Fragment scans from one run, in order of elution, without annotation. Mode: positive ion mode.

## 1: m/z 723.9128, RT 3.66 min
medium [5–20 %]: [70.0216, 200.1164, 218.1157, 227.0830, 229.1353, 236.1269, 326.1947, 342.1692, 360.1830, 413.2449, 471.2796, 583.3228, 593.8474, 616.3649]
strong [20–50 %]: [116.0361, 136.0439, 183.1241, 211.1217, 263.1216, 344.1716, 470.7794, 502.2733, 592.8424, 593.3441, 615.3605]
very strong [> 50 %]: [217.1122, 235.1241, 245.1093]

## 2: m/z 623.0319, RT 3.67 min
weak [≤ 5 %]: [125.9583, 269.9209, 287.9314, 291.9238, 329.9463, 333.9392, 352.9327, 373.9552, 478.9834, 559.0168]
medium [5–20 %]: [289.9278, 290.9122, 331.9411, 351.9481, 353.9433, 395.9578, 413.9698, 415.9648, 455.9807, 457.9774, 541.0060]
strong [20–50 %]: [393.9613, 475.9897, 477.9843, 558.0140]
very strong [> 50 %]: [540.0036, 623.0304]

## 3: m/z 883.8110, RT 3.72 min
medium [5–20 %]: [86.0559, 198.1012, 199.0858, 342.1690, 399.1909, 425.2421, 454.2386, 455.2576, 584.3243, 653.3672, 686.4362, 816.7754, 817.4358]
strong [20–50 %]: [70.0220, 173.1023, 226.0975, 227.0829, 229.1338, 230.0924, 244.1102, 245.0956, 345.1731, 453.2412, 583.3218, 685.4256, 817.0986]
very strong [> 50 %]: [340.1496, 344.1704]

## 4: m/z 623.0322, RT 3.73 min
weak [≤ 5 %]: [125.9587, 269.9195, 287.9312, 309.9393, 311.9340, 329.9446, 333.9374, 373.9555, 395.9583, 478.9826, 559.0162]
medium [5–20 %]: [289.9286, 290.9112, 291.9238, 331.9420, 351.9502, 353.9462, 413.9688, 415.9653, 457.9752, 541.0037]
strong [20–50 %]: [393.9622, 455.9806, 475.9889, 477.9841, 558.0139]
very strong [> 50 %]: [540.0035, 623.0312]

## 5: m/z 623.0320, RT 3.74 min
weak [≤ 5 %]: [125.9579, 274.9154, 287.9322, 291.9243, 311.9346, 329.9462, 333.9392, 373.9543, 391.9670, 411.9756, 478.9831]
medium [5–20 %]: [269.9197, 289.9286, 290.9133, 331.9417, 351.9491, 353.9460, 413.9691, 415.9654, 457.9777, 541.0060]
strong [20–50 %]: [393.9627, 455.9819, 475.9889, 477.9849, 558.0159]
very strong [> 50 %]: [540.0041, 623.0322]

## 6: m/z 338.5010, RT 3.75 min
medium [5–20 %]: [93.0052, 98.9392, 111.0392, 122.0633, 130.0545, 139.0644, 139.0936, 155.0629, 167.0901, 181.1083, 184.0841, 186.1011, 217.1119, 226.1045, 226.1366, 231.1032, 248.1343, 266.1444, 274.9602, 292.9708, 313.1745]
strong [20–50 %]: [70.0217, 84.0400, 120.0471, 129.0698, 147.0830]
very strong [> 50 %]: [110.0354, 244.1459]

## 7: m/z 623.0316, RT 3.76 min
weak [≤ 5 %]: [287.9327, 290.9125, 291.9221, 311.9336, 353.9449]
medium [5–20 %]: [125.9583, 183.1241, 211.1219, 269.9202, 273.1183, 289.9286, 301.1153, 329.9456, 331.9413, 351.9490, 373.9549, 395.9579, 413.9688, 415.9651, 457.9783, 541.0057]
strong [20–50 %]: [393.9619, 455.9823, 475.9882, 477.9846, 558.0142]
very strong [> 50 %]: [540.0035, 623.0315]

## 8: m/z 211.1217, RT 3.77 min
medium [5–20 %]: [91.0162, 130.0326, 155.0462, 167.0354, 184.0718, 185.0435, 194.0474]
strong [20–50 %]: [86.0564, 110.0357, 114.0551, 115.0194, 117.0229, 153.0367, 156.0521, 168.0407, 169.0493, 170.0464, 183.1232, 195.0546, 209.0726]
very strong [> 50 %]: [70.0218, 98.0225, 138.0959, 142.0353, 143.0305, 154.0444, 183.0658, 211.1223]

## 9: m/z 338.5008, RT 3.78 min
weak [≤ 5 %]: [136.0431, 139.0934, 158.0640, 184.0869, 241.1232, 251.0638, 254.1438, 327.1375]
medium [5–20 %]: [86.0558, 98.9392, 116.0360, 129.0697, 130.0537, 155.0639, 217.1127, 226.1341, 231.1019, 245.1089, 256.9479, 266.1417, 274.1360, 292.9740]
strong [20–50 %]: [70.0218, 84.0406, 120.0469, 147.0831, 244.1452]
very strong [> 50 %]: [110.0361]

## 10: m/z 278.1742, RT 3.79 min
weak [≤ 5 %]: [153.0407, 207.0928]
medium [5–20 %]: [84.0402, 103.0179, 115.0190, 141.0390, 190.0537, 193.0760, 206.0812, 217.0800, 219.0911, 231.0969, 234.1159]
strong [20–50 %]: [91.0151, 129.0372, 155.0568, 178.0520, 179.0595, 192.0674, 203.0628, 204.0701, 278.1741]
very strong [> 50 %]: [105.0333, 117.0356, 191.0613, 205.0781, 218.0875, 233.1128]

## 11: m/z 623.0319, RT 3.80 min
weak [≤ 5 %]: [125.9581, 211.1214, 291.9244, 333.9358, 349.9536, 353.9443, 395.9590, 478.9782]
medium [5–20 %]: [183.1244, 269.9207, 273.1189, 287.9327, 289.9273, 329.9466, 331.9418, 351.9493, 373.9542, 413.9688, 415.9651, 457.9803, 541.0063]
strong [20–50 %]: [393.9622, 455.9826, 475.9884, 477.9846, 558.0141]
very strong [> 50 %]: [540.0032, 623.0313]

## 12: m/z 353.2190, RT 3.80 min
medium [5–20 %]: [84.0407, 86.0567, 98.9380, 103.0184, 105.0334, 115.0527, 116.9499, 121.0002, 129.0717, 130.0325, 136.0412, 138.0351, 141.0735, 143.0495, 159.0657, 169.0486, 223.0705, 223.0997, 231.1055, 235.0914, 271.0451, 287.0996, 333.1671, 351.2016]
strong [20–50 %]: [70.0217, 110.0355, 120.0469]
very strong [> 50 %]: [353.2180]

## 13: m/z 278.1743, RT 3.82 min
weak [≤ 5 %]: [118.0391, 153.0414, 180.0635]
medium [5–20 %]: [84.0404, 103.0173, 115.0197, 141.0393, 190.0532, 193.0764, 206.0815, 217.0795, 219.0918, 234.1163]
strong [20–50 %]: [91.0152, 129.0374, 155.0569, 178.0518, 179.0595, 192.0673, 203.0626, 204.0702, 278.1741]
very strong [> 50 %]: [105.0335, 117.0356, 191.0613, 205.0783, 218.0876, 233.1127]

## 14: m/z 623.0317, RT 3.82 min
weak [≤ 5 %]: [125.9586, 247.9147, 248.9610, 269.9208, 287.9324, 290.9122, 291.9241, 311.9336, 329.9465, 333.9387, 352.9328, 395.9585]
medium [5–20 %]: [289.9290, 331.9417, 351.9485, 353.9442, 373.9533, 413.9689, 415.9642, 457.9768, 541.0060]
strong [20–50 %]: [393.9620, 455.9820, 475.9887, 477.9844, 558.0142]
very strong [> 50 %]: [540.0034, 623.0311]

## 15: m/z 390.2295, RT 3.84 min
weak [≤ 5 %]: [70.0203, 84.0397, 86.0570, 117.0254, 118.0338, 131.0389, 157.0770, 175.0909, 178.0597, 217.1135, 217.1487, 232.1310, 273.1463]
medium [5–20 %]: [105.0337, 110.0356, 129.0699, 130.0343, 133.0526, 143.0548, 174.1008, 189.1226, 231.1301, 245.1463, 278.1439]
strong [20–50 %]: [120.0465, 277.1400]
very strong [> 50 %]: [132.0489, 188.1192]

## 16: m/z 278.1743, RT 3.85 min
weak [≤ 5 %]: [118.0385, 231.0956]
medium [5–20 %]: [84.0403, 103.0175, 115.0196, 141.0395, 153.0412, 190.0533, 193.0770, 206.0814, 217.0799, 219.0906, 234.1160]
strong [20–50 %]: [129.0374, 155.0567, 178.0520, 179.0596, 192.0672, 203.0626, 204.0702, 278.1743]
very strong [> 50 %]: [91.0153, 105.0334, 117.0355, 191.0613, 205.0781, 218.0876, 233.1121]

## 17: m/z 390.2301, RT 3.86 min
medium [5–20 %]: [84.0413, 86.0583, 130.0327, 130.9694, 133.0537, 136.0451, 155.0516, 159.0881, 170.0319, 174.0989, 175.0998, 178.1062, 189.1183, 195.0854, 197.0814, 197.1028, 226.1002, 233.1159, 253.1481]
strong [20–50 %]: [70.0210, 110.0361, 120.0462, 129.0691, 132.0484, 231.1293, 245.1433, 277.1377]
very strong [> 50 %]: [188.1184]

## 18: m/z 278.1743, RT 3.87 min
weak [≤ 5 %]: [153.0410]
medium [5–20 %]: [84.0404, 103.0174, 115.0196, 118.0390, 141.0389, 190.0530, 193.0766, 206.0817, 217.0798, 219.0914, 231.0975, 234.1151]
strong [20–50 %]: [129.0376, 155.0567, 178.0517, 179.0594, 192.0669, 203.0627, 204.0699, 278.1744]
very strong [> 50 %]: [91.0153, 105.0335, 117.0355, 191.0613, 205.0781, 218.0874, 233.1122]

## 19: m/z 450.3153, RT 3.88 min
medium [5–20 %]: [110.0353, 119.0508, 121.0686, 145.0714, 149.1033, 173.1055, 187.1246, 189.1393, 213.1415, 229.1373, 243.1925]
strong [20–50 %]: [133.0688, 135.0853, 147.0866, 158.0528, 159.0890, 163.0842, 175.1224, 185.1090, 201.1409, 211.1267, 215.1579, 340.2586, 415.2960]
very strong [> 50 %]: [161.1044, 321.2424, 339.2561, 414.2922]

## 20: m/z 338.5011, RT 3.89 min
medium [5–20 %]: [70.0213, 86.0555, 104.0151, 111.0367, 130.0539, 139.0936, 155.0630, 167.0676, 182.0849, 184.0840, 203.0942, 209.1084, 217.1126, 226.1054, 245.1510, 248.1311, 249.1117, 266.1442, 274.1347, 296.1484, 313.1750]
strong [20–50 %]: [84.0405, 120.0465, 129.0702, 147.0822, 292.9711]
very strong [> 50 %]: [110.0356, 244.1452]

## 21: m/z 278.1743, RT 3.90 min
weak [≤ 5 %]: [231.0956]
medium [5–20 %]: [84.0402, 103.0180, 115.0194, 118.0381, 141.0391, 153.0411, 190.0530, 193.0771, 206.0813, 217.0795, 219.0913, 234.1155]
strong [20–50 %]: [129.0376, 155.0568, 178.0513, 179.0596, 192.0667, 203.0628, 204.0691, 278.1737]
very strong [> 50 %]: [91.0150, 105.0333, 117.0356, 191.0610, 205.0777, 218.0872, 233.1122]

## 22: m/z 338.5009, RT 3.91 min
medium [5–20 %]: [70.0220, 84.0414, 86.0576, 98.9363, 104.0142, 111.0385, 120.0460, 130.0548, 147.0830, 175.0781, 182.0840, 184.0844, 203.0938, 217.1093, 226.1368, 231.1063, 235.1083, 240.1091, 249.1148, 256.9487, 266.1406, 274.1368, 274.9590, 292.9722, 331.1031]
strong [20–50 %]: [129.0700]
very strong [> 50 %]: [110.0354, 244.1451]

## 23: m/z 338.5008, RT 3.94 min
weak [≤ 5 %]: [116.0354, 274.1364]
medium [5–20 %]: [86.0569, 98.9385, 120.0478, 130.0359, 130.0542, 136.0446, 144.0116, 167.0901, 203.0975, 217.1132, 226.1337, 231.0994, 240.1128, 248.1302, 249.1137, 256.9498, 266.1425, 274.9608, 292.9705, 313.1752]
strong [20–50 %]: [70.0219, 84.0405, 129.0704, 147.0833, 244.1466]
very strong [> 50 %]: [110.0354]

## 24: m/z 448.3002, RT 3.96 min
weak [≤ 5 %]: [123.0460, 135.0492, 201.1396, 243.1553, 373.2633]
medium [5–20 %]: [107.0506, 121.0305, 137.0646, 147.0862, 159.0881, 161.0695, 173.0704, 173.1068, 175.0859, 199.1241, 201.1046, 213.1422, 215.1211, 215.1591, 227.1224, 229.1393, 271.1886, 319.2293, 338.2442, 430.2886]
strong [20–50 %]: [337.2408, 356.2556]
very strong [> 50 %]: [355.2525]

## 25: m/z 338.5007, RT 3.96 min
medium [5–20 %]: [84.0045, 84.0404, 86.0555, 93.0058, 98.9366, 132.0498, 136.0444, 155.0627, 157.0735, 168.0875, 184.0836, 195.0535, 198.0835, 217.1121, 226.1356, 231.1028, 245.1449, 256.9493, 266.1459, 313.1734]
strong [20–50 %]: [70.0213, 120.0464, 129.0713, 130.0535, 147.0836, 292.9708]
very strong [> 50 %]: [110.0352, 244.1487]

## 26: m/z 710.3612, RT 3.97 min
weak [≤ 5 %]: [102.0179, 120.0476, 211.1230, 215.1190, 225.0496, 311.1142, 370.1794, 439.2888, 440.1662, 483.2710, 638.3453, 701.3575, 701.8452, 702.3447]
medium [5–20 %]: [86.0571, 110.0348, 214.0310, 229.1343, 245.1212, 273.1191, 282.1202, 283.1147, 310.1165, 439.1674]
strong [20–50 %]: [309.1135, 438.1620, 710.3611]
very strong [> 50 %]: [281.1165]

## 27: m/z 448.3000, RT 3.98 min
medium [5–20 %]: [107.0499, 119.0512, 121.0677, 123.0472, 135.0483, 135.0849, 147.0885, 159.0894, 161.0682, 161.1041, 173.0689, 173.1053, 189.1378, 201.1042, 211.1242, 213.1404, 215.1216, 215.1586, 227.1220, 229.1392, 271.1895, 319.2282, 338.2432, 430.2873]
strong [20–50 %]: [175.0857, 337.2410, 356.2572]
very strong [> 50 %]: [355.2525]

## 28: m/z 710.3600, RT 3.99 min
weak [≤ 5 %]: [102.0189, 110.0365, 115.0516, 120.0468, 129.0692, 183.1248, 197.1051, 213.0481, 215.1168, 245.1180, 253.0747, 283.1133, 285.1185, 470.2816, 491.7748, 513.2444, 701.8433]
medium [5–20 %]: [86.0562, 214.0316, 225.0487, 229.1325, 282.1181, 310.1177, 438.1648, 439.1646]
strong [20–50 %]: [309.1143, 710.3585]
very strong [> 50 %]: [281.1160]

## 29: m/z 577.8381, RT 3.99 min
weak [≤ 5 %]: [136.0438, 246.1472, 393.7174, 407.2192, 450.2641]
medium [5–20 %]: [70.0214, 86.0573, 110.0344, 120.0456, 132.0486, 183.1252, 211.1237, 223.1350, 230.1371, 251.1340, 274.1448, 326.1952, 341.6964, 376.2162, 393.2171, 449.7592, 463.7574, 522.2702, 577.8423]
strong [20–50 %]: [188.1188, 245.1458, 273.1438]
very strong [> 50 %]: [229.1349]

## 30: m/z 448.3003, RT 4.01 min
medium [5–20 %]: [110.0352, 121.0307, 133.0694, 135.0847, 147.0866, 159.0882, 161.0676, 161.1048, 173.0686, 173.1058, 175.0858, 199.1235, 201.1050, 201.1417, 215.1198, 215.1576, 227.1219, 229.1370, 243.1541, 271.1886, 288.1048, 319.2321, 338.2466, 373.2644, 430.2878]
strong [20–50 %]: [337.2404, 356.2563]
very strong [> 50 %]: [355.2523]

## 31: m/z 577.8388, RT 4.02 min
medium [5–20 %]: [86.0561, 110.0356, 120.0473, 121.0511, 132.0490, 136.0445, 169.0681, 169.1059, 183.1246, 223.1335, 230.1387, 274.1461, 326.1998, 353.2226, 376.2028, 393.2185, 410.2491, 432.2025, 450.2628, 463.7552, 577.8350]
strong [20–50 %]: [70.0211, 188.1179, 211.1216, 245.1450, 251.1314, 273.1432]
very strong [> 50 %]: [229.1343]

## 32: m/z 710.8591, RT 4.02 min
weak [≤ 5 %]: [116.0352, 439.1663, 470.2809, 513.2434, 628.3084]
medium [5–20 %]: [86.0565, 102.0179, 110.0367, 120.0470, 129.0713, 197.1053, 211.1235, 215.1167, 229.1334, 230.0992, 244.1107, 253.0729, 282.1193, 285.1141, 300.1043, 310.1152, 353.2172, 387.1987, 431.2737, 438.1609]
strong [20–50 %]: [309.1133, 710.8610]
very strong [> 50 %]: [281.1166]

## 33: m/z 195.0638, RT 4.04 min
weak [≤ 5 %]: [98.0213, 124.0795, 139.0392, 154.0441]
medium [5–20 %]: [83.0193, 109.0035]
strong [20–50 %]: [110.0356, 123.0092, 195.0636]
very strong [> 50 %]: [138.0353]

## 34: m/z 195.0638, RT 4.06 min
weak [≤ 5 %]: [69.0012, 70.0210, 98.0233, 109.0045, 111.0205, 124.0786, 139.0386, 154.0443]
medium [5–20 %]: [83.0197, 123.0097]
strong [20–50 %]: [110.0355, 195.0641]
very strong [> 50 %]: [138.0351]

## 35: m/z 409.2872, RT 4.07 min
medium [5–20 %]: [105.0338, 109.0657, 119.0507, 121.0672, 131.0540, 145.0709, 149.1036, 173.1058, 175.1212, 177.1026, 185.1074, 187.1232, 193.0992, 195.1138, 207.1159, 213.1405, 227.1598, 254.1835, 337.2407, 373.2631]
strong [20–50 %]: [133.0693, 135.0847, 147.0870, 161.1046, 199.1245, 356.2570]
very strong [> 50 %]: [159.0888, 355.2526]

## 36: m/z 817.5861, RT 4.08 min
weak [≤ 5 %]: [129.0733, 136.0446, 147.0844, 183.1234, 229.1343, 319.2285, 331.1487, 338.2476, 345.2674, 353.2343, 357.2615, 375.2688, 391.2756, 393.1860, 409.2874, 431.2767, 465.2482, 483.2550, 622.0330]
medium [5–20 %]: [120.0472, 159.0888, 337.2430]
strong [20–50 %]: [356.2579, 374.2683]
very strong [> 50 %]: [355.2526, 373.2642]

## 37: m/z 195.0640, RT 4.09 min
weak [≤ 5 %]: [70.0213, 98.0223, 109.0040, 124.0783, 132.9266, 154.0449]
medium [5–20 %]: [83.0200, 139.0382]
strong [20–50 %]: [110.0358, 123.0095, 195.0639]
very strong [> 50 %]: [138.0352]

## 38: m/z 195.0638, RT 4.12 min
weak [≤ 5 %]: [70.0218, 98.0213, 111.0200, 139.0382, 154.0442]
medium [5–20 %]: [83.0197, 109.0033, 123.0097]
strong [20–50 %]: [110.0357, 195.0634]
very strong [> 50 %]: [138.0350]

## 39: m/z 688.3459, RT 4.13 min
weak [≤ 5 %]: [120.0463, 195.0867, 269.0904, 296.1444, 429.1988, 485.2351]
medium [5–20 %]: [70.0215, 110.0354, 116.0365, 129.0698, 184.1280, 195.0651, 212.1216, 226.0979, 229.1339, 278.1332, 326.1948, 331.1472, 364.1386, 428.2100, 460.1943, 686.4011]
strong [20–50 %]: [183.1246, 211.1226, 268.0550, 336.1395, 363.1355]
very strong [> 50 %]: [335.1385]

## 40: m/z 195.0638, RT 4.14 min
weak [≤ 5 %]: [70.0215, 98.0218, 124.0799, 139.0377, 150.9385, 154.0455]
medium [5–20 %]: [83.0194, 109.0047, 123.0093]
strong [20–50 %]: [110.0357, 195.0637]
very strong [> 50 %]: [138.0351]

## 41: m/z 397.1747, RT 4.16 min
weak [≤ 5 %]: [84.0389, 86.0568, 98.9370, 116.0362, 116.9498, 149.0775, 222.1053, 231.0703, 231.0995, 234.1722, 252.9605, 311.1348, 371.1177, 395.2068]
medium [5–20 %]: [70.0207, 110.0360, 120.0467, 136.0448, 331.1061]
very strong [> 50 %]: [397.1754]

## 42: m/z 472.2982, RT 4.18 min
weak [≤ 5 %]: [84.0399, 86.0586, 130.0337, 143.0553, 159.0639, 195.0602, 195.1271, 197.1051, 199.0628, 211.1238, 223.1287, 224.9210, 245.1134, 257.0141, 310.0822, 353.1900, 397.2614, 398.2698, 455.2888]
medium [5–20 %]: [70.0210, 110.0355, 120.0474, 136.0441, 454.2865]
very strong [> 50 %]: [472.2965]

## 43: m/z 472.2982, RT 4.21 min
weak [≤ 5 %]: [84.0403, 130.9697, 156.0488, 159.0627, 181.0776, 222.1040, 223.1233, 234.9412, 241.1164, 303.0800, 324.1300, 343.1412, 379.1806, 407.0168]
medium [5–20 %]: [70.0202, 86.0568, 120.0468, 129.0731, 136.0431, 195.0706, 211.1226, 252.9508, 454.2899]
strong [20–50 %]: [110.0364]
very strong [> 50 %]: [472.2977]

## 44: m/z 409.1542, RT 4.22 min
weak [≤ 5 %]: [70.0214, 105.0306, 130.0305, 136.0458, 176.0961, 182.9269, 195.0359, 195.0666, 211.1219, 247.1064, 255.1292, 261.1300, 266.1537, 292.9690, 327.1097, 338.1776]
medium [5–20 %]: [110.0365, 120.0476, 129.0705, 130.9699, 197.1032, 345.1185]
very strong [> 50 %]: [409.1547]

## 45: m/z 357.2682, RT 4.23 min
medium [5–20 %]: [91.0152, 145.0720, 189.1396]
strong [20–50 %]: [81.0282, 93.0313, 95.0471, 105.0335, 107.0487, 109.0651, 119.0519, 121.0675, 149.1028, 159.0892, 163.1204, 173.1054, 175.1228, 181.0969, 187.1241, 201.1396, 215.1575, 221.1337, 247.1499, 275.1848]
very strong [> 50 %]: [133.0696, 135.0852, 147.0872, 161.1043, 357.2677]

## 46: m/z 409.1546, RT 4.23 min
weak [≤ 5 %]: [109.0292, 112.9568, 155.0529, 161.0664, 355.2530]
medium [5–20 %]: [70.0213, 84.0407, 86.0575, 110.0344, 116.0326, 116.9521, 127.0527, 129.0689, 136.0449, 138.0959, 195.0631, 197.1044, 211.1229, 231.1011, 309.1009, 327.1110, 345.1227, 407.1754, 407.2341]
very strong [> 50 %]: [409.1554]

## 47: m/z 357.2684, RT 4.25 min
medium [5–20 %]: [93.0315, 163.1201, 173.1053, 187.1240, 189.1393, 195.1141, 201.1403, 203.1559, 221.1325, 292.9703]
strong [20–50 %]: [81.0286, 91.0151, 95.0470, 105.0327, 107.0492, 109.0657, 119.0517, 121.0667, 133.0689, 145.0698, 149.1031, 159.0894, 175.1217, 215.1579, 357.2687]
very strong [> 50 %]: [135.0853, 147.0862, 161.1043]

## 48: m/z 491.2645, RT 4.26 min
weak [≤ 5 %]: [70.0204, 110.0352, 129.0684, 136.0488, 156.0477, 183.1221, 195.0653, 217.1104, 395.2160, 411.2350, 414.2324, 429.1967, 451.2599, 467.2578]
medium [5–20 %]: [413.2302, 432.2446]
strong [20–50 %]: [431.2399, 450.2574]
very strong [> 50 %]: [449.2520]

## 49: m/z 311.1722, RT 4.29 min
weak [≤ 5 %]: [84.0400, 86.0567, 107.0132, 108.9899, 120.0493, 129.0701, 130.0300, 135.0121, 145.0728, 157.0783, 159.0632, 168.1451, 175.0532, 219.0838, 229.0265]
medium [5–20 %]: [98.9385, 110.0365, 111.0087, 116.9522, 155.0531, 163.0858, 181.0250, 181.0970, 191.0817, 210.0975, 237.0922]
strong [20–50 %]: [153.0266]
very strong [> 50 %]: [209.0950]

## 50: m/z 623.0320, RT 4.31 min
weak [≤ 5 %]: [125.9586, 274.9156, 291.9226, 311.9350, 333.9380, 349.9521, 353.9427, 373.9553, 478.9815, 559.0189]
medium [5–20 %]: [269.9203, 287.9333, 289.9274, 290.9136, 331.9418, 351.9492, 395.9601, 413.9696, 415.9643, 457.9785, 541.0063]
strong [20–50 %]: [393.9624, 455.9809, 475.9875, 477.9848, 558.0140]
very strong [> 50 %]: [540.0037, 623.0316]

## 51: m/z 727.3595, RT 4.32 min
weak [≤ 5 %]: [84.0365, 120.0475, 136.0434, 184.1268, 216.0748, 217.1128, 235.0968, 261.0600, 279.0744, 289.0553, 327.2003, 376.1556, 407.1976, 447.2302, 499.2033, 636.3101]
medium [5–20 %]: [70.0224, 116.0372, 212.1245, 229.1365, 307.0696, 326.1959, 375.1538, 403.1511]
strong [20–50 %]: [183.1239, 211.1219, 402.1474]
very strong [> 50 %]: [374.1528]

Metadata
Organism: Paenibacillus
Mass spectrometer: impact HD
Treatment: coffee extract
Material: bacterial culture extract
Time: 96 h
Medium: BHI
Title: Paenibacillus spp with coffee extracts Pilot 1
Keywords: Paenibacillus, Coffee
Accession: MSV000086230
